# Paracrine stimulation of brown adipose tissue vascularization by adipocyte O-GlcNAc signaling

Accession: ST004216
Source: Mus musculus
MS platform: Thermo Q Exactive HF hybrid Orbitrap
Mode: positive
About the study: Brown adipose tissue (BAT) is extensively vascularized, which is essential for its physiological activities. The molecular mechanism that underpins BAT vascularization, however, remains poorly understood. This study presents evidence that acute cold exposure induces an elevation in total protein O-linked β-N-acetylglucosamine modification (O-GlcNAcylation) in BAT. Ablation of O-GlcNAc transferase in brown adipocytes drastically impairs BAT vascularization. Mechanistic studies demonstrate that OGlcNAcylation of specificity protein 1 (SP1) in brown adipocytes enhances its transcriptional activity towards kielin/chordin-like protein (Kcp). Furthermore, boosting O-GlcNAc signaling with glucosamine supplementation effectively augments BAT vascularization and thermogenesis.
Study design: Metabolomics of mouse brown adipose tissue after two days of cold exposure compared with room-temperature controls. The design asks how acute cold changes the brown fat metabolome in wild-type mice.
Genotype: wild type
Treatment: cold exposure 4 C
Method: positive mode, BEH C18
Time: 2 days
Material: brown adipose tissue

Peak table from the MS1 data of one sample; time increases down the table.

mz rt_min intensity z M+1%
333.2400 9.20 3.3e5 - -
141.9588 9.21 4.5e6 - -
293.2087 9.21 3.9e6 1 17
245.6158 9.21 2.3e6 2 27
303.6470 9.21 2.2e6 2 34
590.3224 9.21 2.1e6 1 30
474.2596 9.21 1.5e6 - -
253.6019 9.21 1.0e6 - -
211.2059 9.21 9.9e5 - -
311.6329 9.21 7.7e5 - -
288.2533 9.21 6.5e5 - -
253.1035 9.21 5.8e5 - -
295.6582 9.21 4.4e5 - -
311.1347 9.21 4.2e5 - -
254.6021 9.21 3.7e5 - -
355.1791 9.21 3.5e5 - -
193.1954 9.21 3.5e5 - -
271.2268 9.22 3.6e6 1 16
291.6470 9.22 1.7e6 2 31
566.3220 9.22 1.4e6 1 28
391.3418 9.22 5.5e5 1 23
253.2164 9.22 4.7e5 - -
250.2142 9.23 3.5e6 1 12
548.2758 9.23 3.3e6 1 28
290.6095 9.23 2.1e6 1 29
290.1112 9.23 1.3e6 - -
274.6347 9.23 1.1e6 - -
251.2007 9.23 7.4e5 - -
294.2427 9.23 5.9e5 1 25
385.2738 9.23 4.7e5 - -
237.0795 9.23 3.8e5 - -
287.6330 9.24 5.4e6 2 26
271.6582 9.24 3.5e6 2 32
287.1346 9.24 3.1e6 - -
288.6333 9.24 3.1e6 2 32
170.1178 9.24 1.5e6 1 12
289.6311 9.24 1.3e6 2 27
184.0735 9.24 1.3e6 - -
539.3141 9.24 1.1e6 2 63
186.1491 9.24 1.0e6 - -
1039.6736 9.24 9.7e5 1 64
130.0833 9.24 8.3e5 - -
547.3005 9.24 7.7e5 1 53
530.2907 9.24 6.1e5 - -
130.0848 9.24 5.9e5 - -
223.0639 9.24 4.6e5 - -
688.3454 9.24 4.5e5 1 46
1045.6271 9.24 4.1e5 - -
125.0000 9.24 4.0e5 - -
531.3249 9.24 3.8e5 - -
281.6433 9.24 3.8e5 - -
286.6355 9.24 3.6e5 - -
272.6570 9.24 3.5e5 - -
240.0996 9.24 3.3e5 - -
109.1014 9.25 2.3e6 1 10
524.2755 9.25 2.2e6 - -
278.6096 9.25 1.5e6 2 30
155.1069 9.25 1.4e6 - -
187.1332 9.25 3.4e5 - -
270.6236 9.26 3.8e6 2 29
352.2457 9.26 2.4e6 - -
278.1112 9.26 8.2e5 - -
262.6348 9.26 7.7e5 - -
361.2737 9.26 4.8e5 - -
664.3462 9.26 4.6e5 - -
153.0912 9.26 4.1e5 - -
261.1309 9.26 3.5e5 - -
240.2323 9.27 4.7e6 1 15
500.2754 9.27 3.4e6 1 28
266.6097 9.27 2.5e6 2 21
250.6348 9.27 1.7e6 2 24
266.1113 9.27 1.3e6 - -
337.2736 9.27 1.1e6 - -
267.6099 9.27 8.9e5 - -
262.2142 9.27 6.8e5 - -
172.0946 9.27 5.5e5 - -
141.9588 9.28 4.5e6 - -
132.9584 9.28 1.7e6 - -
135.0806 9.28 1.1e6 - -
119.0857 9.28 8.1e5 - -
311.6329 9.29 4.6e6 2 32
295.6582 9.29 2.3e6 2 39
311.1346 9.29 2.3e6 - -
312.6331 9.29 2.2e6 2 26
143.9592 9.29 2.1e6 - -
313.6311 9.29 8.1e5 - -
295.2268 9.29 5.4e5 - -
640.3457 9.29 5.3e5 - -
317.2475 9.29 4.5e5 - -
410.2667 9.30 5.4e5 - -
285.2424 9.30 4.7e5 - -
200.2012 9.30 4.5e5 - -
291.6470 9.31 4.3e6 2 32
566.3222 9.31 3.9e6 1 27
290.1112 9.31 3.9e6 - -
545.2674 9.31 3.5e6 - -
274.6348 9.31 3.4e6 2 31
291.6097 9.31 2.0e6 2 26
482.3247 9.31 1.6e6 - -
553.2539 9.31 1.6e6 - -
299.6330 9.31 1.5e6 2 43
554.2899 9.31 1.2e6 2 74
299.1346 9.31 1.1e6 - -
502.3159 9.31 1.0e6 1 32
283.2632 9.31 1.0e6 - -
485.2904 9.31 1.0e6 - -
300.6332 9.31 1.0e6 - -
292.6076 9.31 9.0e5 - -
537.2785 9.31 8.1e5 - -
283.6582 9.31 8.1e5 - -
163.1120 9.31 4.9e5 - -
284.6200 9.31 4.1e5 - -
131.8239 9.31 3.4e5 - -
131.5715 9.32 1.6e6 - -
131.5731 9.32 1.3e6 - -
508.2838 9.32 5.9e5 1 54
136.0833 9.32 5.7e5 - -
131.8224 9.32 4.5e5 - -
136.0849 9.32 4.4e5 - -
556.4424 9.32 3.6e5 - -
380.3372 9.32 3.3e5 - -
385.2738 9.32 3.2e5 - -
1045.6274 9.32 2.1e6 - -
1027.5801 9.32 1.0e6 - -
533.2672 9.32 7.4e5 2 71
550.7794 9.32 6.1e5 2 91
549.7793 9.32 5.1e5 - -
534.3015 9.32 5.1e5 2 72
551.3145 9.32 3.3e5 - -
280.6077 9.32 3.3e5 - -
288.6333 9.33 4.2e6 2 36
524.2755 9.33 4.2e6 1 31
130.0833 9.33 4.1e6 - -
287.1347 9.33 3.8e6 - -
130.0848 9.33 2.8e6 - -
1021.6267 9.33 2.8e6 1 57
530.2907 9.33 2.6e6 2 54
547.3006 9.33 2.2e6 2 52
188.1284 9.33 2.2e6 - -
289.6311 9.33 1.8e6 2 29
278.6097 9.33 1.3e6 2 42
130.3341 9.33 1.1e6 - -
538.2777 9.33 1.1e6 2 51
184.0736 9.33 1.1e6 - -
288.6523 9.33 1.0e6 2 26
546.8035 9.33 9.7e5 - -
286.6357 9.33 8.2e5 - -
539.2783 9.33 8.0e5 - -
125.5716 9.33 7.7e5 - -
130.3357 9.33 7.6e5 - -
272.6571 9.33 5.9e5 - -
537.7788 9.33 5.7e5 - -
262.6349 9.33 5.7e5 2 41
98.9843 9.33 5.7e5 - -
522.3027 9.33 5.7e5 2 54
125.5731 9.33 5.3e5 - -
287.1296 9.33 5.2e5 - -
125.0001 9.33 4.6e5 - -
281.6434 9.33 3.9e5 - -
559.2997 9.33 3.8e5 - -
539.3142 9.34 4.2e6 2 57
271.6583 9.34 3.8e6 2 32
270.6236 9.34 2.7e6 2 32
319.2244 9.34 2.6e6 1 28
279.2319 9.34 2.0e6 1 27
314.2690 9.34 1.8e6 1 17
261.2214 9.34 1.3e6 1 21
531.3250 9.34 1.2e6 2 58
219.2110 9.34 9.1e5 - -
1003.5797 9.34 6.9e5 1 71
278.1113 9.34 6.7e5 - -
173.1369 9.34 6.5e5 - -
280.6636 9.34 4.9e5 - -
427.7652 9.34 3.9e5 - -
526.3488 9.34 3.8e5 - -
997.6263 9.35 3.5e6 1 47
237.2215 9.35 1.4e6 1 18
510.3018 9.35 9.3e5 2 59
521.2673 9.35 6.0e5 - -
558.2957 9.35 5.8e5 - -
406.2675 9.35 5.3e5 - -
255.2450 9.35 4.9e5 - -
302.9412 9.35 4.5e5 - -
955.5786 9.36 4.1e6 1 48
518.2907 9.36 3.0e6 2 57
119.5716 9.36 1.6e6 - -
526.2771 9.36 1.5e6 2 64
979.5794 9.36 1.2e6 1 44
119.5730 9.36 1.2e6 - -
525.7787 9.36 8.2e5 - -
509.2678 9.36 8.2e5 2 48
268.6076 9.36 7.8e5 - -
337.2737 9.36 7.4e5 - -
460.2828 9.36 6.9e5 - -
473.1979 9.36 5.1e5 - -
429.3188 9.36 5.0e5 - -
468.3899 9.36 4.5e5 - -
512.4172 9.36 4.1e5 - -
119.8225 9.36 3.8e5 - -
424.3635 9.36 3.3e5 - -
